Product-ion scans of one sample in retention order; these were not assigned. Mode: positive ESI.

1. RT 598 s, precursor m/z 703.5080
M/Z | Relative intensity
----- | -----
108.0860 | 81
157.1207 | 78
175.1318 | 100
184.0719 | 61
233.1755 | 96
306.1984 | 37
337.0992 | 42
339.2890 | 56
364.2678 | 40
365.1353 | 82
383.2098 | 41
563.3817 | 43
701.4717 | 44
701.5382 | 41

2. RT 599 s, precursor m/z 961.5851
M/Z | Relative intensity
----- | -----
117.0919 | 4
263.1630 | 4
335.2596 | 8
336.2557 | 5
337.2758 | 8
338.2749 | 4
341.3048 | 4
598.4844 | 5
616.4992 | 9
617.4921 | 3
681.3346 | 4
959.6495 | 5
959.7425 | 3
961.5839 | 100

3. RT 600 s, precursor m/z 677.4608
M/Z | Relative intensity
----- | -----
111.0852 | 11
183.1045 | 11
184.0713 | 9
227.1281 | 9
337.1027 | 37
365.1340 | 100
366.1380 | 17
505.3411 | 17
536.5084 | 8
673.5240 | 8
674.4684 | 12
674.5345 | 19
675.4473 | 18
677.4609 | 99

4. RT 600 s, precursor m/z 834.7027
M/Z | Relative intensity
----- | -----
309.2794 | 100
310.2792 | 23
311.2986 | 10
369.0079 | 18
387.0238 | 10
425.0673 | 8
481.1332 | 8
481.3565 | 8
719.5576 | 8
735.3868 | 9
736.4051 | 9
781.3855 | 8
831.5880 | 11
834.7144 | 23

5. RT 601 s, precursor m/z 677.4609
M/Z | Relative intensity
----- | -----
189.1100 | 6
211.0917 | 10
283.2565 | 6
337.1051 | 46
365.1385 | 100
366.1352 | 15
407.2354 | 8
421.2189 | 21
467.3738 | 11
489.3607 | 9
505.3523 | 13
674.5247 | 10
675.4597 | 13
677.4594 | 93

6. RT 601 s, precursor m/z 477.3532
M/Z | Relative intensity
----- | -----
105.0696 | 12
107.0805 | 6
121.0987 | 6
135.1131 | 5
145.1051 | 6
159.1149 | 11
175.1473 | 5
175.1806 | 7
187.1113 | 5
188.1434 | 8
261.2188 | 6
270.1078 | 5
337.1054 | 6
477.3531 | 100

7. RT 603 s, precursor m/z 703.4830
M/Z | Relative intensity
----- | -----
115.0781 | 16
184.0739 | 45
223.0822 | 14
227.1242 | 24
281.0515 | 14
355.0718 | 13
365.1337 | 35
398.2327 | 13
422.2190 | 14
447.3192 | 13
495.3889 | 16
701.4449 | 20
701.5275 | 14
703.4743 | 100

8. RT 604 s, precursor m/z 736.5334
M/Z | Relative intensity
----- | -----
105.0662 | 5
111.0803 | 5
133.0881 | 9
184.0717 | 8
193.1147 | 4
195.1332 | 6
304.2603 | 4
318.2978 | 4
555.5159 | 5
681.3682 | 5
733.5043 | 10
733.6183 | 4
734.5306 | 6
736.5284 | 100

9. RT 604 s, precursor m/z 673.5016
M/Z | Relative intensity
----- | -----
155.0796 | 11
227.1287 | 26
337.2383 | 14
342.2977 | 12
361.2289 | 18
390.2615 | 11
393.2667 | 15
399.2251 | 17
417.2313 | 16
418.2394 | 10
467.3699 | 13
484.3625 | 11
671.4760 | 100
673.5016 | 58

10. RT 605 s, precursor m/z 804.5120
M/Z | Relative intensity
----- | -----
175.1312 | 21
223.0231 | 19
269.0273 | 17
283.2659 | 71
295.0121 | 20
341.0133 | 100
359.0233 | 83
397.0781 | 20
415.0850 | 62
471.1605 | 33
489.3881 | 19
527.2065 | 20
737.5386 | 17
801.5333 | 23

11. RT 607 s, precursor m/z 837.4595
M/Z | Relative intensity
----- | -----
117.0901 | 3
280.0901 | 2
309.2773 | 25
310.2819 | 7
640.3409 | 3
781.4059 | 6
782.3906 | 2
834.5874 | 3
834.6492 | 3
834.6993 | 5
835.4802 | 20
835.5986 | 4
835.6692 | 3
837.4608 | 100

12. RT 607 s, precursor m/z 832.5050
M/Z | Relative intensity
----- | -----
293.0311 | 10
309.2757 | 100
350.9995 | 13
367.0236 | 10
407.1403 | 18
409.2139 | 14
435.2015 | 17
453.1456 | 10
481.2055 | 21
537.2692 | 87
538.2763 | 21
639.3364 | 71
640.3437 | 16
829.6298 | 11

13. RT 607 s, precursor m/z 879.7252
M/Z | Relative intensity
----- | -----
271.2669 | 6
309.2782 | 79
310.2778 | 12
311.2774 | 6
451.3529 | 100
452.3505 | 24
469.3648 | 45
470.3680 | 14
471.3195 | 5
509.3578 | 5
808.5919 | 6
876.6536 | 6
877.6433 | 9
879.7281 | 21

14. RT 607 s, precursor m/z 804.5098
M/Z | Relative intensity
----- | -----
133.0863 | 18
163.0814 | 16
233.1764 | 20
283.2615 | 100
309.0286 | 21
341.0136 | 49
355.0252 | 53
359.0263 | 48
397.0793 | 16
527.2104 | 20
736.5445 | 18
801.0242 | 37
801.5294 | 32
802.5480 | 27

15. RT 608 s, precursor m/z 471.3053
M/Z | Relative intensity
----- | -----
53.9784 | 7
121.1001 | 5
123.0860 | 5
131.0866 | 7
139.1112 | 5
214.1868 | 6
285.2713 | 5
381.6635 | 5
402.3040 | 9
405.7556 | 5
468.3787 | 9
469.3368 | 7
469.3779 | 10
471.3026 | 100

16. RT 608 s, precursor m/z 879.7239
M/Z | Relative intensity
----- | -----
205.1195 | 10
309.2767 | 100
310.2776 | 24
353.3039 | 10
429.3773 | 8
451.3489 | 74
452.3575 | 21
469.3040 | 8
469.3617 | 54
470.3643 | 23
809.5884 | 10
875.6302 | 7
877.6641 | 17
879.7176 | 30

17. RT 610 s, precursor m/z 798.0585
M/Z | Relative intensity
----- | -----
157.1231 | 64
184.0722 | 44
233.1725 | 48
258.1624 | 29
261.1659 | 30
319.2110 | 29
355.0319 | 38
411.0979 | 32
485.1642 | 31
600.5692 | 32
618.5817 | 39
795.5620 | 72
795.6311 | 100
798.0620 | 61

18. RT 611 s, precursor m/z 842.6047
M/Z | Relative intensity
----- | -----
117.0905 | 89
175.1326 | 88
186.1230 | 28
233.1765 | 54
291.2160 | 39
505.3404 | 26
621.4246 | 33
679.4633 | 27
838.4610 | 67
839.4633 | 100
839.6642 | 52
840.4667 | 27
840.6663 | 59
842.6017 | 56

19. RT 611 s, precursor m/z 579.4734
M/Z | Relative intensity
----- | -----
93.0711 | 11
182.1255 | 9
209.1308 | 11
211.1650 | 10
260.2388 | 11
277.2151 | 10
280.2617 | 12
295.1997 | 100
296.1990 | 14
307.1895 | 16
469.3289 | 9
533.3680 | 9
577.3959 | 19
579.4747 | 27

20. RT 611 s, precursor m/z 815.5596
M/Z | Relative intensity
----- | -----
157.1250 | 20
233.1737 | 19
355.0276 | 30
365.1369 | 24
411.0925 | 59
467.1539 | 30
471.3386 | 21
485.1736 | 20
541.2305 | 44
597.2861 | 44
597.3215 | 22
727.4262 | 45
813.6407 | 100
815.5608 | 46

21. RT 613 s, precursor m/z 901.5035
M/Z | Relative intensity
----- | -----
177.1149 | 5
199.1644 | 4
283.2627 | 10
284.2640 | 9
376.9869 | 6
552.2169 | 4
897.5975 | 4
897.7366 | 3
898.6066 | 4
898.6936 | 6
899.5742 | 3
899.6371 | 5
899.7101 | 5
901.5032 | 100

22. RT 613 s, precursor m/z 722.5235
M/Z | Relative intensity
----- | -----
117.0917 | 18
173.1165 | 11
175.1344 | 19
184.0754 | 12
227.1258 | 11
233.1741 | 21
283.2609 | 100
284.2718 | 11
505.3381 | 19
680.4573 | 14
719.5010 | 13
720.4786 | 12
720.5590 | 19
720.6376 | 50

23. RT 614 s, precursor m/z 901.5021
M/Z | Relative intensity
----- | -----
199.1296 | 3
283.2603 | 12
284.2646 | 12
308.2729 | 3
485.1808 | 3
607.2781 | 3
635.3365 | 3
897.7542 | 6
898.6663 | 6
899.5689 | 3
899.6268 | 4
899.6736 | 5
899.7272 | 5
901.5015 | 100

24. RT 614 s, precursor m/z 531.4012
M/Z | Relative intensity
----- | -----
135.0773 | 4
142.9372 | 5
165.1306 | 4
184.8975 | 5
189.0876 | 4
211.1508 | 6
245.2267 | 6
251.1256 | 9
261.1437 | 12
275.1602 | 100
276.1668 | 19
277.1662 | 9
277.2159 | 4
529.3795 | 6

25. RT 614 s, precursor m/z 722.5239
M/Z | Relative intensity
----- | -----
117.0903 | 36
137.1124 | 16
233.1705 | 28
283.2645 | 100
284.2650 | 16
291.2135 | 16
447.2911 | 25
505.3322 | 21
621.4173 | 16
679.4501 | 15
719.5092 | 30
719.5445 | 23
720.5289 | 17
720.6340 | 35

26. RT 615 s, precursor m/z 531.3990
M/Z | Relative intensity
----- | -----
109.1009 | 11
127.0748 | 9
143.0831 | 7
217.2258 | 8
233.1018 | 6
249.1453 | 6
275.1589 | 100
309.2469 | 8
321.2362 | 6
328.2381 | 8
337.1025 | 10
341.3029 | 7
443.3473 | 6
531.3929 | 39

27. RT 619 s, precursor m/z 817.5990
M/Z | Relative intensity
----- | -----
87.0370 | 15
157.1204 | 19
159.1379 | 13
175.1312 | 34
233.1721 | 17
291.2156 | 36
349.2581 | 16
448.2965 | 14
505.3848 | 16
679.4504 | 22
813.6443 | 100
814.6449 | 75
815.5513 | 16
815.6381 | 45

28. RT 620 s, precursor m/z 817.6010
M/Z | Relative intensity
----- | -----
101.0965 | 19
115.0764 | 25
176.1373 | 19
233.1744 | 33
447.2867 | 28
505.3799 | 18
517.3849 | 18
795.5372 | 24
813.6413 | 93
814.6435 | 100
815.5208 | 21
815.5707 | 24
815.6392 | 36
817.5923 | 30

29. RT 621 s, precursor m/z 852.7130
M/Z | Relative intensity
----- | -----
183.2050 | 5
193.1251 | 7
233.1798 | 6
262.2518 | 6
283.2623 | 100
284.2629 | 12
445.2716 | 5
666.4861 | 5
849.5009 | 11
849.5664 | 7
849.6191 | 5
849.6508 | 6
850.6884 | 10
852.7131 | 22

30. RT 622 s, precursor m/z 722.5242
M/Z | Relative intensity
----- | -----
117.0906 | 34
157.1202 | 30
175.1310 | 65
215.1465 | 23
233.1753 | 50
234.1756 | 28
283.2607 | 100
284.2665 | 58
302.2002 | 24
389.2557 | 34
505.3288 | 38
719.5039 | 24
720.5436 | 77
720.6357 | 79

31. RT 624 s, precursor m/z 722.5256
M/Z | Relative intensity
----- | -----
117.0905 | 20
157.1213 | 33
175.1343 | 58
195.1500 | 19
233.1705 | 36
283.2616 | 100
284.2639 | 32
496.3263 | 19
505.3253 | 22
563.3764 | 31
621.4402 | 21
679.4650 | 35
720.5291 | 19
720.6375 | 66

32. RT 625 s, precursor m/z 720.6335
M/Z | Relative intensity
----- | -----
115.0742 | 15
117.0928 | 21
175.1312 | 28
184.0739 | 9
195.1506 | 12
233.1785 | 18
283.2624 | 100
284.2687 | 16
411.3600 | 9
447.2973 | 11
621.4133 | 12
717.5052 | 10
718.4996 | 10
720.6312 | 57

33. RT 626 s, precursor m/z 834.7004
M/Z | Relative intensity
----- | -----
117.0875 | 4
175.1323 | 5
186.1219 | 4
281.2419 | 4
309.2778 | 100
310.2824 | 26
311.2869 | 6
315.2917 | 5
337.2024 | 4
365.1335 | 5
831.6037 | 7
832.5667 | 4
832.6971 | 6
834.7029 | 25

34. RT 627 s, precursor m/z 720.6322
M/Z | Relative intensity
----- | -----
115.0759 | 20
117.0898 | 16
157.1194 | 14
175.1334 | 12
233.1743 | 34
283.2658 | 100
284.2664 | 20
389.2529 | 14
563.3723 | 15
679.4622 | 23
680.4603 | 12
717.4913 | 16
718.4897 | 13
720.6327 | 71

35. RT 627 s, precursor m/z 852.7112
M/Z | Relative intensity
----- | -----
127.0740 | 3
133.0890 | 4
159.1115 | 4
283.2604 | 100
284.2671 | 19
327.2834 | 6
413.3878 | 4
509.4334 | 4
653.4854 | 5
807.9870 | 4
849.5038 | 4
849.6931 | 7
850.6869 | 7
852.7106 | 26

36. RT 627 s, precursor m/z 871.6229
M/Z | Relative intensity
----- | -----
101.0983 | 35
117.0910 | 67
157.1248 | 38
175.1343 | 86
206.1384 | 39
233.1788 | 43
291.2196 | 56
407.3034 | 42
447.2997 | 40
708.6476 | 40
868.6120 | 35
868.7178 | 51
869.6419 | 100
871.6214 | 99

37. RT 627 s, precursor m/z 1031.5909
M/Z | Relative intensity
----- | -----
137.0969 | 8
153.1629 | 7
180.0938 | 6
296.1560 | 7
330.2121 | 6
622.2175 | 6
693.4958 | 6
749.4937 | 6
963.6041 | 100
964.6023 | 54
965.6081 | 20
1027.6852 | 7
1027.7949 | 6
1029.6954 | 7

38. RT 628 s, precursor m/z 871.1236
M/Z | Relative intensity
----- | -----
115.0767 | 90
117.0915 | 94
157.1207 | 59
175.1331 | 95
215.1725 | 37
233.1754 | 71
291.2188 | 52
331.2244 | 59
407.2960 | 40
447.2889 | 55
505.3258 | 40
867.6700 | 38
868.6329 | 63
871.1238 | 100

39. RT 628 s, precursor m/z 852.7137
M/Z | Relative intensity
----- | -----
117.0877 | 5
133.0873 | 8
177.1140 | 11
239.2427 | 5
283.2632 | 100
284.2636 | 20
285.2703 | 8
328.2979 | 5
529.2695 | 6
848.6206 | 4
849.6143 | 6
850.4808 | 7
850.6819 | 4
852.7108 | 20

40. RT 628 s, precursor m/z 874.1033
M/Z | Relative intensity
----- | -----
117.0911 | 20
175.1359 | 27
186.1223 | 26
215.1452 | 22
233.1726 | 34
273.1808 | 34
302.2072 | 30
447.2911 | 26
679.4609 | 25
870.6761 | 20
871.1198 | 61
871.6282 | 100
872.1202 | 31
874.1063 | 95

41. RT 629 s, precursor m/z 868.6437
M/Z | Relative intensity
----- | -----
115.0751 | 38
117.0926 | 40
157.1229 | 31
175.1331 | 100
186.1245 | 38
215.1485 | 31
233.1729 | 67
291.2126 | 32
389.2458 | 37
563.3738 | 39
616.4608 | 33
621.4139 | 56
795.5457 | 31
868.6431 | 67

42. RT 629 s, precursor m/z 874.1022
M/Z | Relative intensity
----- | -----
117.0904 | 29
159.1344 | 25
186.1237 | 30
215.1455 | 23
233.1719 | 24
331.2245 | 30
447.2911 | 23
563.3732 | 41
621.4132 | 30
795.5443 | 25
871.1163 | 42
871.6231 | 100
872.1202 | 45
874.1055 | 100

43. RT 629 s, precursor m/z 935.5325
M/Z | Relative intensity
----- | -----
149.1184 | 3
319.1773 | 4
335.2521 | 5
393.0031 | 4
395.0190 | 14
413.0345 | 14
414.0343 | 5
469.1006 | 16
470.1056 | 3
525.1653 | 10
933.5233 | 4
933.6898 | 4
933.7297 | 4
935.5312 | 100

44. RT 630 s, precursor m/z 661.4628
M/Z | Relative intensity
----- | -----
109.1051 | 12
145.1030 | 12
209.1134 | 12
251.1271 | 15
283.2345 | 15
311.2898 | 13
377.1867 | 11
379.2586 | 28
385.2484 | 16
402.2318 | 18
405.2213 | 17
489.3527 | 33
659.4821 | 28
661.4661 | 100

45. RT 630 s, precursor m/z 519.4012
M/Z | Relative intensity
----- | -----
111.1172 | 12
152.1212 | 9
162.9864 | 9
207.1350 | 5
211.1661 | 6
233.1065 | 11
235.1308 | 100
255.2270 | 7
261.1417 | 8
353.2600 | 7
397.2661 | 6
516.3892 | 6
517.3947 | 21
519.3970 | 18

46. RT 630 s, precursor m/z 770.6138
M/Z | Relative intensity
----- | -----
85.0653 | 6
95.0879 | 7
184.0775 | 10
186.1687 | 6
199.1698 | 24
283.2608 | 6
284.2609 | 12
337.0996 | 6
414.3820 | 6
529.4012 | 5
537.4369 | 5
767.5743 | 8
768.4832 | 9
770.6118 | 100

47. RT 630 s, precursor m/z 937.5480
M/Z | Relative intensity
----- | -----
233.1837 | 1
395.0197 | 2
395.3610 | 1
413.0333 | 3
414.0350 | 2
419.2302 | 1
526.1566 | 2
539.2800 | 1
767.4147 | 1
933.7144 | 1
935.5316 | 33
935.6342 | 2
935.7169 | 2
937.5493 | 100

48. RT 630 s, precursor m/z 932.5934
M/Z | Relative intensity
----- | -----
393.0085 | 24
395.0249 | 70
396.0258 | 31
411.0148 | 35
413.0361 | 100
467.0811 | 16
469.0963 | 73
470.0951 | 20
525.1568 | 87
526.1626 | 24
581.2173 | 40
582.2203 | 15
655.2953 | 25
711.3519 | 20

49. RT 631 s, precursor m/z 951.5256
M/Z | Relative intensity
----- | -----
117.0892 | 5
142.0935 | 4
157.1010 | 4
283.2692 | 5
465.0712 | 4
652.3383 | 5
753.4172 | 5
754.4001 | 5
947.6818 | 7
948.6328 | 4
948.6978 | 7
949.5507 | 18
949.7222 | 8
951.5269 | 100

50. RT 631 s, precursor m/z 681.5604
M/Z | Relative intensity
----- | -----
109.1000 | 7
177.1262 | 5
199.1737 | 7
207.1744 | 6
284.2671 | 7
337.1047 | 42
338.1075 | 21
365.1349 | 100
366.1371 | 25
367.1368 | 13
369.2379 | 11
383.2311 | 7
678.5157 | 6
681.5591 | 62

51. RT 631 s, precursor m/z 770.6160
M/Z | Relative intensity
----- | -----
199.1700 | 9
283.2657 | 7
284.2635 | 13
293.2159 | 7
337.1033 | 6
365.1252 | 6
463.2956 | 9
766.5970 | 7
766.6743 | 6
767.5359 | 8
767.6013 | 9
768.5654 | 7
768.6016 | 8
770.6172 | 100

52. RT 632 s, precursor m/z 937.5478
M/Z | Relative intensity
----- | -----
395.0264 | 2
396.0272 | 1
413.0331 | 3
414.0420 | 3
451.0728 | 1
469.0942 | 3
471.0953 | 1
525.1553 | 1
526.1611 | 3
581.2257 | 1
712.3621 | 1
842.5027 | 1
935.5321 | 33
937.5491 | 100

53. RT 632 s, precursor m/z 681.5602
M/Z | Relative intensity
----- | -----
199.1652 | 11
283.2594 | 6
284.2620 | 9
337.1041 | 30
338.1048 | 7
365.1355 | 100
366.1347 | 20
369.2333 | 9
678.4813 | 6
678.5539 | 6
678.5984 | 5
679.4979 | 6
679.5478 | 4
681.5604 | 66

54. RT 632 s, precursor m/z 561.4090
M/Z | Relative intensity
----- | -----
183.1038 | 6
203.1389 | 6
226.1078 | 6
255.2296 | 8
263.1616 | 6
287.1207 | 6
303.1931 | 12
310.3093 | 14
394.2959 | 8
458.2990 | 7
473.0880 | 6
559.3901 | 7
559.5132 | 26
561.4097 | 100

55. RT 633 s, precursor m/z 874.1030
M/Z | Relative intensity
----- | -----
117.0912 | 13
186.1234 | 34
215.1441 | 20
244.1642 | 25
273.1844 | 21
302.2063 | 13
389.2513 | 12
505.3333 | 13
563.3774 | 14
679.4575 | 13
871.1243 | 36
871.6243 | 54
872.1280 | 19
874.1032 | 100

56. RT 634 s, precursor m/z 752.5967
M/Z | Relative intensity
----- | -----
153.0922 | 9
184.0710 | 8
203.1818 | 8
219.0951 | 8
227.2003 | 100
228.2010 | 21
259.1741 | 8
455.3194 | 11
471.3155 | 18
749.5254 | 17
749.5866 | 17
749.6458 | 9
750.6059 | 22
752.6071 | 53

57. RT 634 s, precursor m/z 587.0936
M/Z | Relative intensity
----- | -----
117.0929 | 60
157.1222 | 30
291.2242 | 32
307.1865 | 32
317.1704 | 74
331.2075 | 41
389.2464 | 100
390.2595 | 38
409.7637 | 36
447.2859 | 33
505.3314 | 70
563.3718 | 64
584.4384 | 34
585.4568 | 54

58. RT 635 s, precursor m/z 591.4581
M/Z | Relative intensity
----- | -----
305.1738 | 10
307.1880 | 100
331.2086 | 12
389.2556 | 25
447.2888 | 32
467.3212 | 16
468.3043 | 11
505.3571 | 15
525.8510 | 14
564.3866 | 12
588.5587 | 16
589.3881 | 18
589.4412 | 19
591.4559 | 19

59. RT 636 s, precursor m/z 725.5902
M/Z | Relative intensity
----- | -----
175.1329 | 9
233.1755 | 9
283.2625 | 13
284.2663 | 7
389.2477 | 9
390.2595 | 6
447.2900 | 9
496.3239 | 8
505.3345 | 7
506.3319 | 5
563.3771 | 8
621.4203 | 10
679.4595 | 8
725.5916 | 100

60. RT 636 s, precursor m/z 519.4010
M/Z | Relative intensity
----- | -----
127.0770 | 6
167.0702 | 5
175.1058 | 7
209.1160 | 7
235.1306 | 100
236.1241 | 9
237.1302 | 8
255.2301 | 8
283.2611 | 5
409.3309 | 8
410.3264 | 8
502.4088 | 6
517.3660 | 10
519.3967 | 70

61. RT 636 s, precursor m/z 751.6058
M/Z | Relative intensity
----- | -----
168.1095 | 5
223.1688 | 5
227.1974 | 15
307.1899 | 5
309.2783 | 18
310.2797 | 21
311.2915 | 9
337.1053 | 5
465.3745 | 5
617.3851 | 5
749.5046 | 17
749.5363 | 14
749.5858 | 11
751.6065 | 100

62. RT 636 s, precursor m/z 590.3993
M/Z | Relative intensity
----- | -----
186.1253 | 14
307.1826 | 23
308.1917 | 22
389.2539 | 22
438.2840 | 12
447.2928 | 28
448.2903 | 16
503.3206 | 19
505.3411 | 20
563.3806 | 25
587.4371 | 12
587.5504 | 90
588.5455 | 27
590.4002 | 100

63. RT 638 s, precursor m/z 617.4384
M/Z | Relative intensity
----- | -----
133.1770 | 6
149.0981 | 7
262.1492 | 7
283.2411 | 6
307.1832 | 6
311.2643 | 8
312.2945 | 7
317.1718 | 12
333.1673 | 6
335.1855 | 7
531.3378 | 6
615.4266 | 10
615.4702 | 6
617.4394 | 100

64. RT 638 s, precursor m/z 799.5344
M/Z | Relative intensity
----- | -----
261.2252 | 7
335.2543 | 6
336.2630 | 6
365.1342 | 8
519.2910 | 16
520.2860 | 6
521.3002 | 8
531.3938 | 5
600.5630 | 5
795.6272 | 24
796.6357 | 32
797.5371 | 7
797.6410 | 17
799.5311 | 100

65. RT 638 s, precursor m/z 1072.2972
M/Z | Relative intensity
----- | -----
115.0710 | 34
157.1208 | 73
159.1371 | 45
175.1336 | 100
215.1656 | 42
233.1754 | 87
270.7138 | 30
291.2187 | 29
299.7237 | 34
309.2289 | 28
349.2538 | 30
425.3201 | 33
502.8770 | 30
1072.2852 | 65

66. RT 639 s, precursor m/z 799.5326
M/Z | Relative intensity
----- | -----
109.1021 | 4
239.1461 | 4
277.2125 | 4
337.0974 | 4
428.2510 | 4
461.3362 | 4
521.2902 | 5
729.4728 | 4
795.5694 | 5
795.6290 | 19
796.6416 | 32
797.5496 | 9
797.6292 | 16
799.5316 | 100

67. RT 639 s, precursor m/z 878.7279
M/Z | Relative intensity
----- | -----
117.0899 | 15
177.1111 | 10
273.2527 | 8
309.2768 | 89
310.2776 | 18
353.3030 | 8
874.0938 | 19
874.1152 | 18
874.6074 | 68
875.1017 | 100
875.6061 | 38
876.1072 | 10
876.6287 | 21
878.7335 | 32

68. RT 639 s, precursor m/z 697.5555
M/Z | Relative intensity
----- | -----
147.0873 | 10
151.1130 | 14
189.1264 | 12
261.1416 | 15
271.1896 | 10
359.2201 | 10
387.2481 | 41
411.2883 | 15
629.4075 | 12
630.4531 | 13
695.4792 | 9
695.5092 | 10
695.5481 | 9
697.5558 | 100

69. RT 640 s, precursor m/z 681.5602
M/Z | Relative intensity
----- | -----
109.0999 | 3
199.1712 | 10
283.2630 | 5
337.1042 | 38
338.1100 | 7
365.1355 | 100
366.1395 | 20
367.1431 | 5
401.2286 | 9
615.4855 | 4
678.5463 | 3
679.4905 | 7
679.5529 | 4
681.5645 | 70

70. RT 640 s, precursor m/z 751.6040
M/Z | Relative intensity
----- | -----
95.0845 | 4
183.2083 | 4
223.1530 | 4
233.0691 | 4
251.2042 | 4
295.1576 | 4
309.2736 | 7
310.2786 | 9
471.3183 | 4
747.5712 | 4
748.5824 | 4
749.5242 | 10
749.5980 | 8
751.6046 | 100

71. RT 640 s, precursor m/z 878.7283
M/Z | Relative intensity
----- | -----
133.0852 | 7
175.1312 | 6
233.1712 | 7
309.2773 | 85
310.2791 | 18
561.4155 | 7
579.3443 | 5
874.1022 | 34
874.6077 | 100
875.1065 | 89
875.6135 | 29
876.1166 | 8
876.6207 | 9
878.7198 | 33

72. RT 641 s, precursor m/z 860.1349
M/Z | Relative intensity
----- | -----
117.0892 | 35
175.1302 | 16
200.1221 | 14
233.1740 | 32
244.1823 | 14
505.3289 | 18
563.3789 | 15
622.4385 | 14
853.5844 | 20
856.6086 | 29
857.0887 | 19
857.6048 | 34
857.6633 | 42
858.5768 | 100

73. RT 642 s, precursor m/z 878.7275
M/Z | Relative intensity
----- | -----
229.1928 | 5
273.2076 | 5
309.2770 | 100
310.2797 | 9
315.2878 | 10
873.6190 | 6
874.1011 | 21
874.6052 | 74
875.1078 | 55
875.6137 | 30
876.1113 | 6
876.5864 | 7
876.6288 | 7
878.7407 | 22

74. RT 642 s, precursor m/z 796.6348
M/Z | Relative intensity
----- | -----
230.1670 | 7
309.2801 | 17
310.2751 | 12
311.2919 | 14
312.2955 | 10
351.2037 | 6
485.2891 | 6
495.3378 | 6
598.4724 | 6
621.4183 | 7
729.3556 | 7
793.5925 | 7
794.5875 | 8
796.6348 | 100

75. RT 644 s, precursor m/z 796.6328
M/Z | Relative intensity
----- | -----
226.9512 | 8
243.2170 | 6
245.1512 | 7
281.2277 | 6
295.2707 | 6
310.2744 | 10
311.2970 | 20
525.3474 | 7
553.4374 | 9
737.4928 | 6
737.5908 | 7
793.5721 | 15
794.5527 | 7
796.6366 | 100

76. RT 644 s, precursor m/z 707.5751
M/Z | Relative intensity
----- | -----
163.0929 | 7
195.1246 | 6
227.1993 | 13
267.1694 | 7
307.1860 | 8
309.2734 | 8
310.2775 | 9
365.1345 | 100
366.1399 | 14
451.3297 | 9
704.5177 | 10
705.4761 | 15
705.5502 | 15
707.5776 | 97

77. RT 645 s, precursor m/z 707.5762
M/Z | Relative intensity
----- | -----
117.0896 | 5
121.1013 | 4
209.1585 | 5
310.2809 | 8
311.2895 | 14
337.0986 | 7
365.1343 | 50
366.1500 | 9
371.2422 | 4
421.2531 | 5
421.3434 | 5
704.5024 | 8
705.5150 | 12
707.5787 | 100

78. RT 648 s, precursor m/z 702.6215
M/Z | Relative intensity
----- | -----
133.0843 | 8
177.1152 | 6
264.2702 | 10
309.2798 | 100
310.2785 | 24
311.2909 | 13
365.1359 | 8
387.2526 | 23
388.2444 | 7
403.2470 | 6
417.2121 | 11
699.4830 | 17
699.5486 | 16
700.5563 | 15

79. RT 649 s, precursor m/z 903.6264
M/Z | Relative intensity
----- | -----
186.1220 | 24
215.1612 | 18
233.1728 | 28
273.1827 | 20
505.3370 | 28
621.4235 | 23
679.4532 | 19
795.5494 | 24
900.1376 | 36
900.6509 | 54
901.1415 | 43
901.6201 | 60
902.1092 | 22
903.6204 | 100

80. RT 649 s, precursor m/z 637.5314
M/Z | Relative intensity
----- | -----
133.0853 | 10
153.0863 | 6
177.0859 | 7
199.1657 | 19
325.1920 | 20
327.1941 | 7
327.2342 | 9
335.1811 | 6
337.1054 | 21
411.3623 | 6
634.4737 | 6
635.4680 | 12
635.5096 | 14
637.5326 | 100

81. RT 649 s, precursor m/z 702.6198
M/Z | Relative intensity
----- | -----
264.2661 | 24
280.2628 | 7
282.2844 | 11
309.2782 | 100
310.2811 | 25
311.2920 | 14
365.1339 | 11
387.2444 | 18
388.2474 | 10
417.2195 | 9
699.5003 | 16
699.5626 | 14
700.4795 | 9
700.5579 | 8

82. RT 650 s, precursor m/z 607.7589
M/Z | Relative intensity
----- | -----
117.0904 | 100
157.1215 | 42
175.1328 | 52
233.1712 | 54
331.2137 | 43
387.2558 | 36
389.2471 | 52
447.2999 | 92
505.3360 | 88
563.3906 | 41
603.4041 | 36
604.4550 | 49
605.4500 | 59
605.4862 | 58

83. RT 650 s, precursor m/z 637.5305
M/Z | Relative intensity
----- | -----
189.1121 | 6
191.1217 | 5
193.1168 | 5
199.1692 | 10
283.1738 | 6
325.1981 | 11
327.2151 | 6
337.1070 | 17
366.1595 | 5
411.3501 | 6
579.4708 | 8
634.4637 | 8
635.4586 | 10
637.5367 | 100

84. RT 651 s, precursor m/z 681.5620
M/Z | Relative intensity
----- | -----
175.1094 | 3
283.2635 | 6
284.2639 | 6
337.1046 | 25
338.1160 | 3
365.1349 | 75
366.1399 | 15
367.1367 | 4
369.2381 | 6
401.2278 | 5
615.4897 | 4
679.4851 | 5
679.5529 | 11
681.5614 | 100

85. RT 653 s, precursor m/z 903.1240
M/Z | Relative intensity
----- | -----
117.0903 | 19
175.1324 | 16
186.1225 | 28
215.1437 | 29
233.1743 | 14
244.1655 | 26
273.1855 | 19
302.2045 | 16
563.3781 | 15
679.4591 | 14
900.1464 | 51
900.6456 | 73
901.1463 | 43
903.1238 | 100

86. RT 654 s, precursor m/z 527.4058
M/Z | Relative intensity
----- | -----
135.0834 | 9
155.0849 | 8
163.1156 | 7
180.0598 | 8
201.1261 | 7
215.1027 | 8
217.1158 | 7
243.1338 | 100
244.1359 | 14
263.1242 | 6
332.0950 | 6
511.3974 | 8
525.4301 | 13
527.4125 | 56

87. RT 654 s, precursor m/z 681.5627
M/Z | Relative intensity
----- | -----
100.1133 | 2
283.2593 | 2
284.2658 | 6
337.1042 | 26
338.1039 | 11
339.1092 | 2
343.2227 | 2
365.1338 | 50
366.1404 | 14
401.2247 | 2
645.4485 | 3
679.4590 | 3
679.5446 | 9
681.5635 | 100

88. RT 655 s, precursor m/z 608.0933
M/Z | Relative intensity
----- | -----
117.0897 | 64
157.1192 | 47
175.1324 | 32
186.1238 | 51
215.1618 | 29
233.1739 | 48
389.2488 | 79
438.2885 | 31
447.2942 | 100
448.2996 | 29
505.3358 | 92
506.3395 | 34
563.3792 | 83
605.4586 | 29

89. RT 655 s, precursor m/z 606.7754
M/Z | Relative intensity
----- | -----
117.0920 | 68
157.1023 | 37
157.1230 | 40
175.1332 | 94
233.1756 | 88
319.1889 | 41
389.2523 | 100
447.2928 | 82
448.2949 | 44
505.3359 | 62
563.3743 | 64
564.3790 | 34
603.4584 | 56
604.4622 | 37

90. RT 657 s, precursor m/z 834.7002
M/Z | Relative intensity
----- | -----
183.2081 | 3
221.1438 | 3
226.9483 | 3
309.2781 | 100
310.2806 | 33
311.1893 | 3
337.1103 | 6
553.4243 | 3
764.5619 | 20
765.5678 | 12
766.5736 | 8
831.6331 | 5
832.5795 | 3
834.6979 | 22

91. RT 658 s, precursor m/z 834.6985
M/Z | Relative intensity
----- | -----
133.0869 | 4
265.2427 | 4
283.2624 | 4
309.2770 | 100
310.2813 | 19
312.2706 | 3
337.1032 | 8
441.3587 | 4
549.4224 | 4
764.5568 | 20
765.5672 | 16
831.5865 | 4
832.6791 | 4
834.6976 | 24

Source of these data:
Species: Homo sapiens
Acquired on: maXis
Study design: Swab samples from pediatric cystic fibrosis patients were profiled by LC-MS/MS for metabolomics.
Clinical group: pediatric cystic fibrosis
Method: maXis LC-MS/MS
Dataset: Pediatric CF samples
